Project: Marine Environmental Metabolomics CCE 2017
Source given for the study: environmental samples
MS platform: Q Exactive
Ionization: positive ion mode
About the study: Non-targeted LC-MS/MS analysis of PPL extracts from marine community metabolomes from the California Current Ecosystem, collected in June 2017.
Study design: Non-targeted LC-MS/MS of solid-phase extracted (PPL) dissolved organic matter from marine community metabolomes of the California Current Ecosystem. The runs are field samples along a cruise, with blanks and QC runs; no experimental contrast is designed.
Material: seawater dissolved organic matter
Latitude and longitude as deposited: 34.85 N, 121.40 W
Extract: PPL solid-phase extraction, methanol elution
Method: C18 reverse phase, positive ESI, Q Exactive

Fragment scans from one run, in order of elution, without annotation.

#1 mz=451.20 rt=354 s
227.1069 65
239.1080 71
267.1372 66
281.1166 69
285.1123 70
313.1426 92
355.1187 66
355.1540 92
373.1241 73
415.1756 81
419.1277 79
433.1492 100
447.3466 74
451.2061 97

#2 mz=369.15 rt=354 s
187.1120 58
189.0909 67
203.1066 63
213.0913 55
217.1230 61
231.1019 100
245.1172 99
259.1328 71
273.1119 88
291.1223 89
305.1378 88
319.1175 64
351.1448 89
369.1526 62

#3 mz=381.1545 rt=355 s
215.1069 34
229.1225 36
243.1011 31
257.1175 38
271.1326 28
275.1280 32
285.1120 32
303.1222 50
317.1384 39
331.1174 27
335.1488 33
349.1310 32
363.1436 50
381.1541 100

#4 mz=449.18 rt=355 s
265.1218 54
279.1375 41
283.1323 60
325.1438 63
339.1236 43
353.1391 52
367.1556 45
371.1498 74
385.1664 56
403.1770 53
413.1537 66
417.1593 53
431.1704 100
447.3465 55

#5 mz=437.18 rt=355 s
109.0650 57
281.1167 63
285.1485 60
299.1271 64
313.1066 57
313.1430 74
327.1223 60
341.1386 89
355.1542 57
359.1501 86
373.1658 71
391.1781 67
405.1607 71
419.1701 100

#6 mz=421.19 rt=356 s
241.1218 32
269.1185 31
283.1330 32
297.1479 38
325.1432 39
339.1591 32
343.1548 42
357.1701 46
385.1649 45
389.1162 34
389.1696 42
403.1370 31
403.1811 58
421.1903 100

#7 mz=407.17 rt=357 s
227.1071 18
241.1231 19
255.1379 22
269.1171 22
283.1326 24
301.1437 22
315.1588 19
329.1389 36
343.1543 26
361.1655 25
371.1475 19
375.1460 21
389.1588 41
407.1706 100

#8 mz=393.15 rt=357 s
227.1068 20
241.1228 16
269.1171 19
283.1320 14
287.1282 18
297.1486 15
301.1435 17
315.1226 22
329.1389 19
347.1492 17
361.1298 17
375.1438 25
375.1820 16
393.1534 100

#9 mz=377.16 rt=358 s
211.1122 16
225.1275 17
253.1228 18
271.1329 22
281.1166 17
285.1483 22
299.1276 29
313.1429 28
317.1393 16
331.1540 26
341.1380 16
359.1491 29
359.1873 17
377.1593 100

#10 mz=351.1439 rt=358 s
157.1013 28
185.0963 27
217.1222 28
231.1011 26
245.1167 35
259.1318 28
273.1119 37
287.1276 34
291.1224 28
305.1382 37
315.1585 26
333.1327 41
333.1700 42
351.1429 100

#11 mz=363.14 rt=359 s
211.1116 15
229.1219 17
257.1163 17
271.1329 16
285.1118 16
285.1482 18
299.1277 15
299.1632 20
317.1381 20
317.1747 15
327.1592 20
345.1338 20
345.1703 30
363.1426 100

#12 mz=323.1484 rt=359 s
157.1013 38
171.1169 37
175.1119 30
189.0912 31
199.1119 30
203.1064 38
217.1219 44
231.1376 36
245.1170 45
259.1326 53
263.1278 35
277.1432 39
305.1378 56
323.1490 100

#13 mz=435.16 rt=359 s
269.1186 8
297.1499 8
311.1279 10
311.1650 10
329.1399 9
357.1312 9
371.1896 11
375.1439 8
389.1577 8
399.1868 8
403.1371 9
417.1463 16
417.2055 11
435.1655 100

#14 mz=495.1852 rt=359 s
109.0650 19
145.1016 18
281.1172 19
297.1115 17
311.1281 22
353.1380 17
399.1432 20
417.1555 22
431.1703 20
445.1508 20
447.3495 27
463.1655 25
477.1784 20
495.1864 100

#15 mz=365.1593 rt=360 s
171.1168 28
199.1117 28
227.1066 31
241.1218 38
255.1380 30
259.1328 34
273.1489 32
287.1284 43
301.1434 45
305.1382 28
319.1546 38
329.1379 32
347.1502 52
365.1603 100

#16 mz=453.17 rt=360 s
89.0599 67
211.1126 64
227.1073 66
269.1173 67
283.1324 91
297.1115 92
315.1220 70
329.1381 79
357.1336 100
375.1442 93
403.1358 65
421.1493 92
435.1624 98
447.3472 83

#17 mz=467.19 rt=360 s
269.1172 38
283.1325 37
311.1274 38
315.1224 36
325.1432 43
329.1382 39
343.1175 34
343.1548 45
371.1499 43
389.1612 43
403.1794 37
417.1583 38
447.3474 43
467.1962 100

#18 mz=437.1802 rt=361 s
253.1228 20
271.1321 19
299.1275 24
313.1426 30
327.1224 22
341.1389 25
345.1336 20
359.1506 27
373.1661 24
387.1454 20
401.1584 22
405.1620 20
419.1716 30
437.1823 100

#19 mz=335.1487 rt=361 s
157.1014 24
173.0962 25
201.1272 24
215.1074 33
229.1221 41
243.1377 31
257.1169 33
271.1325 39
275.1281 27
289.1433 50
299.1273 27
317.1384 59
317.1754 27
335.1488 100

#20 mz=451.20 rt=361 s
255.1378 81
267.1029 84
295.1317 82
327.1223 85
327.1603 98
341.1388 93
359.1521 79
373.1257 80
373.1682 87
387.1851 78
419.1843 84
433.1473 92
433.1977 90
447.3472 100

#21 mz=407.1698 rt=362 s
227.1067 20
241.1224 23
255.1379 19
269.1172 21
269.1522 18
283.1324 24
301.1431 18
311.1270 19
329.1382 28
343.1544 18
371.1472 18
375.1467 19
389.1571 35
407.1695 100

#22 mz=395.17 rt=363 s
211.1122 36
215.1067 37
229.1221 40
257.1167 42
271.1325 67
285.1483 39
299.1274 53
317.1388 61
331.1541 70
345.1344 37
359.1492 38
363.1457 42
377.1593 62
395.1706 100

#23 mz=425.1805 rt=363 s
227.1073 66
241.1231 59
259.1328 57
269.1173 59
283.1323 66
287.1274 68
301.1427 99
329.1385 100
347.1499 93
361.1683 74
375.1457 85
389.1590 69
393.1597 71
407.1727 78

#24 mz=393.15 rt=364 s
227.1068 16
241.1222 19
269.1171 22
269.1533 15
287.1283 19
315.1223 21
315.1584 16
329.1421 23
343.1617 15
347.1495 16
361.1293 16
361.1724 17
375.1439 24
393.1531 100

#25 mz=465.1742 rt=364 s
95.0495 9
253.1235 9
267.1392 9
281.1189 10
295.1341 10
327.1240 12
341.1408 13
369.1728 10
387.1406 10
401.1572 10
433.1485 10
447.1693 14
447.3448 14
465.1770 100

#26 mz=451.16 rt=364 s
215.1066 65
267.1032 67
267.1373 70
281.1171 74
299.1273 74
309.1476 71
313.1423 78
355.1530 70
373.1245 67
373.1690 76
419.1260 100
433.1471 74
433.1967 75
447.3456 78

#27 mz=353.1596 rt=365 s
159.0803 53
173.0963 57
187.1119 69
215.1069 70
229.1222 86
233.1167 57
247.1329 67
257.1167 72
275.1272 96
289.1432 100
307.1534 64
317.1381 59
335.1487 99
353.1610 91

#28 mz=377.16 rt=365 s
211.1120 17
215.1068 17
225.1274 17
239.1078 16
253.1220 19
257.1167 16
271.1325 21
285.1484 16
299.1274 19
313.1428 22
331.1542 28
359.1487 31
359.1867 18
377.1593 100

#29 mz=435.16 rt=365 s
265.1227 9
269.1176 9
283.1334 10
297.1144 9
311.1276 11
339.1248 9
339.1562 9
343.1554 9
357.1347 11
399.1836 9
403.1363 12
417.1462 12
417.2020 11
435.1646 100

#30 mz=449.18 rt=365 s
211.1120 52
253.1227 51
279.1374 50
283.1326 53
297.1114 56
297.1480 52
325.1427 62
371.1482 72
385.1667 86
389.1657 54
403.1760 51
417.1599 64
431.1694 100
447.3465 67

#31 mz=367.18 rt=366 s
201.0909 76
215.1069 73
229.0863 63
229.1221 84
243.1013 62
243.1384 84
257.1169 58
271.1326 76
289.1068 67
289.1431 73
303.1584 100
331.1540 78
349.1654 87
367.1774 74

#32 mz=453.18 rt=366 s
215.1067 24
269.1170 24
283.1323 27
297.1115 26
311.1270 24
315.1220 26
329.1379 26
357.1333 28
357.1660 22
375.1438 34
403.1367 23
421.1518 28
447.3466 23
453.1771 100

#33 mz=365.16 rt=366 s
199.1116 32
213.1275 28
227.1074 30
241.1222 40
255.1381 27
259.1328 45
269.1170 30
273.1484 27
287.1275 50
301.1429 47
305.1384 30
319.1539 42
347.1490 57
365.1594 100

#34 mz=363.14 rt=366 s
171.1169 20
229.1219 18
257.1172 20
257.1533 22
285.1480 20
299.1273 19
299.1635 20
303.1231 17
303.1590 26
317.1382 21
317.1745 20
345.1333 27
345.1706 27
363.1427 100

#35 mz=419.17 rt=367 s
253.1241 10
281.1535 11
295.1321 11
299.1274 9
309.1481 10
313.1431 12
327.1599 11
341.1384 12
355.1542 11
359.1506 10
373.1648 12
387.1459 12
401.1571 20
419.1702 100

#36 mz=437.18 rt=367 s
253.1226 24
267.1378 27
281.1166 23
285.1443 24
299.1272 29
313.1426 35
341.1383 31
359.1496 31
373.1667 30
387.1441 24
401.1561 25
405.1611 27
419.1691 33
437.1824 100

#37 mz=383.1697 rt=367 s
199.1121 72
203.1068 65
217.1224 74
227.1071 71
245.1174 74
259.1324 79
273.1119 75
287.1271 100
305.1377 97
319.1541 74
333.1330 90
347.1486 74
365.1607 79
383.1733 64

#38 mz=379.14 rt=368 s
213.0920 16
213.1275 16
227.1070 18
241.1222 21
255.1379 19
273.1482 17
283.1327 19
301.1432 30
315.1584 26
333.1700 19
343.1548 23
361.1268 16
361.1652 35
379.1378 100

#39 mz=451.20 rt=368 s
253.1235 84
267.1380 86
285.1477 73
313.1428 76
327.1593 74
341.1382 75
355.1544 96
369.1711 85
373.1238 74
373.1681 76
387.1838 77
419.1343 100
433.1945 98
447.3471 92

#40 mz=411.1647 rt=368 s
227.1066 42
245.1171 34
255.1017 34
259.1328 33
269.1175 35
273.1120 42
287.1279 50
301.1068 33
315.1223 49
319.1177 34
333.1339 49
347.1498 33
379.1389 39
411.1674 100

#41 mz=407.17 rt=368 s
227.1071 17
241.1232 21
255.1383 20
269.1174 22
283.1329 23
297.1482 19
301.1434 22
311.1271 21
315.1594 17
329.1384 28
343.1547 23
375.1467 19
389.1582 34
407.1697 100

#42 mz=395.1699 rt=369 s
215.1068 29
243.1383 28
257.1174 37
271.1326 36
289.1434 29
299.1276 34
313.1429 28
317.1386 46
331.1539 36
345.1339 34
359.1488 33
363.1461 30
377.1599 47
395.1700 100

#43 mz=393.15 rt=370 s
227.1070 16
241.1223 19
269.1171 18
287.1278 18
301.1442 15
315.1222 21
315.1592 16
329.1405 18
333.1344 15
357.1706 14
361.1289 15
375.1435 23
375.1825 19
393.1534 100

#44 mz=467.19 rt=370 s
227.1069 88
269.1170 72
283.1324 72
311.1274 90
315.1229 58
325.1434 80
329.1380 61
353.1376 59
371.1486 89
375.1437 69
389.1605 84
403.1806 72
447.3465 73
449.1794 100

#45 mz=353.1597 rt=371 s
187.1119 61
201.1271 49
215.1069 68
229.1223 77
247.1324 67
257.1179 59
275.1277 100
289.1434 76
293.1382 51
303.1224 52
307.1533 65
317.1385 53
335.1498 79
353.1593 77

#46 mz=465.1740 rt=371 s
173.0963 11
239.1085 11
269.1188 11
299.1292 12
323.1287 13
341.1404 13
359.1516 11
369.1306 11
387.1409 13
401.1561 13
433.1478 21
447.1673 13
447.3476 13
465.1766 100

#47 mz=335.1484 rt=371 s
171.1167 29
173.0963 31
183.1168 28
211.1119 29
215.1067 37
229.1226 49
243.1377 44
257.1169 41
271.1331 48
275.1285 37
289.1432 68
317.1384 63
317.1747 38
335.1485 100

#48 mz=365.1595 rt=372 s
171.1166 25
199.1115 27
213.1274 30
227.1072 33
241.1225 34
245.1168 29
259.1325 37
269.1172 31
287.1278 43
301.1435 41
305.1385 28
319.1540 36
347.1495 53
365.1593 100

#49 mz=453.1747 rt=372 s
241.1230 21
269.1169 26
287.1277 20
297.1119 20
311.1268 21
315.1222 21
329.1386 24
343.1546 22
357.1336 26
375.1406 22
389.1593 21
435.1584 20
447.3465 25
453.1787 100

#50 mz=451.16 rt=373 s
225.1278 56
227.1080 56
253.1240 70
281.1163 60
309.1477 63
313.1431 66
327.1590 71
341.1385 65
345.1328 60
355.1549 100
373.1665 82
415.1756 64
433.1898 91
447.3456 57

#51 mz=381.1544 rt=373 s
215.1069 33
229.1222 35
243.1015 33
243.1382 25
257.1171 39
271.1323 28
275.1275 26
285.1116 32
285.1479 24
303.1222 43
317.1381 34
349.1260 24
363.1438 38
381.1523 100

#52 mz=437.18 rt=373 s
239.1071 61
253.1230 77
281.1164 61
285.1481 62
299.1275 79
313.1433 94
327.1221 64
341.1390 76
359.1510 83
373.1686 72
387.1426 59
401.1545 70
405.1607 75
419.1696 100

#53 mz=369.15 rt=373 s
189.0910 60
203.1070 76
213.0909 59
217.1227 58
227.1067 56
231.1014 91
245.1173 100
249.1116 56
259.0969 57
273.1120 79
291.1228 97
305.1379 55
319.1180 63
337.1267 61

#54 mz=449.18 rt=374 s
107.0856 61
171.1172 55
223.1120 55
241.1215 63
283.1320 67
311.1273 64
325.1440 68
343.1567 68
353.1390 93
371.1512 78
385.1626 87
417.1591 66
431.1654 100
447.3471 54

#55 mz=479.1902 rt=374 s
109.0648 13
187.1118 13
211.1125 12
225.1273 12
267.1388 16
295.1323 16
299.1273 13
323.1267 12
355.1532 16
383.1493 14
447.1735 16
447.3467 18
461.1780 15
479.1918 100

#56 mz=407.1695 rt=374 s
241.1219 21
255.1381 21
269.1171 19
283.1330 25
287.1279 20
301.1430 21
311.1273 26
315.1228 19
329.1383 25
343.1547 26
361.1655 22
375.1465 20
389.1565 32
407.1695 100

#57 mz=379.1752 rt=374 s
157.1012 47
227.1071 57
241.1223 59
255.1380 53
269.1528 45
273.1479 46
297.1476 45
301.1428 77
315.1587 68
333.1695 48
343.1544 62
361.1268 45
361.1654 92
379.1760 100

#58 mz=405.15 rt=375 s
253.1227 10
267.1363 9
281.1199 9
281.1509 10
299.1271 9
313.1429 9
341.1380 9
341.1755 11
359.1487 10
359.1866 9
369.1709 10
387.1386 14
387.1871 13
405.1527 100

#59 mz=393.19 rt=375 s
227.1073 73
241.1228 69
255.1381 71
269.1535 69
297.1484 81
301.1432 72
315.1224 91
315.1584 79
329.1385 70
329.1752 70
333.1346 71
375.1378 82
375.1859 80
393.1935 100

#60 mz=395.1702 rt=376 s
215.1070 41
229.1225 40
243.1381 41
257.1174 51
271.1328 55
289.1430 39
299.1276 45
317.1388 62
331.1539 58
345.1346 45
359.1491 50
363.1451 43
377.1601 57
395.1700 100
